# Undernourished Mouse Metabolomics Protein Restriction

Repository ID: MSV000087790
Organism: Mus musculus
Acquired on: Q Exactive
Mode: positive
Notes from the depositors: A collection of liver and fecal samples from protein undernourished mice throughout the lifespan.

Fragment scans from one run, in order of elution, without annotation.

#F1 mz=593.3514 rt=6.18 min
>50%: 180.107 303.179 | 15-50%: 124.079 | 4-15%: 136.080 138.096 164.076 343.175 344.183 468.262 | <4%: 96.084 120.084 121.092

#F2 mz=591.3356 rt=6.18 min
>50%: 343.175 | 15-50%: 136.080 164.076 180.107 591.336 | 4-15%: 124.079 211.129 225.146 301.164 303.179 466.247 | <4%: 120.085 122.064 138.096 162.097 269.137 283.153 467.255 468.262

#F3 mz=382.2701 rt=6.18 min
>50%: 107.052 | 15-50%: 108.056 165.096 181.055 288.103 319.199 | 4-15%: 139.043 140.046 163.044 164.047 182.058 203.113 275.099 275.135 276.102 276.139 283.178 287.100 288.139 301.188 | <4%: 79.057 287.132

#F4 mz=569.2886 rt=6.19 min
>50%: 88.042 | 15-50%: 91.057 480.237 569.287 | 4-15%: 67.056 70.031 79.057 81.072 85.012 93.073 105.073 106.089 117.073 120.015 121.105 129.074 133.106 143.090 183.123 189.108 226.001

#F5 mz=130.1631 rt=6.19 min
>50%: 88.115 130.163 | 15-50%: 87.007 | 4-15%: 57.072 74.026 74.099 78.001 113.967 | <4%: 51.048 65.991 84.083 86.099 92.100 106.968 118.112

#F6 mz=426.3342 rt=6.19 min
>50%: 355.273 373.284 | 4-15%: 81.072 93.073 95.088 105.073 107.089 119.089 121.105 131.089 133.105 145.105 147.121 157.106 159.122 161.137 185.138 199.154 213.170 239.186 245.160 337.262

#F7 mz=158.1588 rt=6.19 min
>50%: 158.159 | 15-50%: 57.072 102.094 | 4-15%: 112.115 | <4%: 55.936 56.051 69.072 86.099 116.110 117.963 143.133

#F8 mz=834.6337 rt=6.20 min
>50%: 355.273 373.284 | 15-50%: 426.334 | 4-15%: 81.072 93.073 95.088 105.073 107.089 119.089 133.105 145.106 147.121 157.106 159.122 185.138 199.154 213.170 227.185 245.161 337.262 391.295 | <4%: 171.122

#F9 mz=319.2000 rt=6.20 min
>50%: 165.096 | 15-50%: 149.100 203.113 283.177 301.189 | 4-15%: 55.056 93.073 107.089 109.104 119.089 125.100 137.100 175.117 177.096 189.096 191.112 205.128 273.193 319.200 | <4%: 67.056 97.104 135.084

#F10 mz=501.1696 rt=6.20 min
>50%: 107.052 | 15-50%: 177.024 195.035 313.080 395.124 407.124 | 4-15%: 81.036 95.052 109.032 123.048 139.043 151.043 165.023 255.073 271.068 289.078 301.079 | <4%: 79.056 183.034 191.040 227.077 259.068

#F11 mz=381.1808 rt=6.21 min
>50%: 107.052 | 15-50%: 181.055 287.100 | 4-15%: 79.057 139.043 163.044 275.100 275.136 287.136 | <4%: 133.069 153.059 169.055 193.055

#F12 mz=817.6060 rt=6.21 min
>50%: 355.273 373.284 | 4-15%: 81.072 93.073 95.088 105.073 107.089 109.104 119.089 121.105 131.090 133.105 145.106 147.121 157.105 159.122 161.137 171.122 199.154 213.170 245.161 337.262
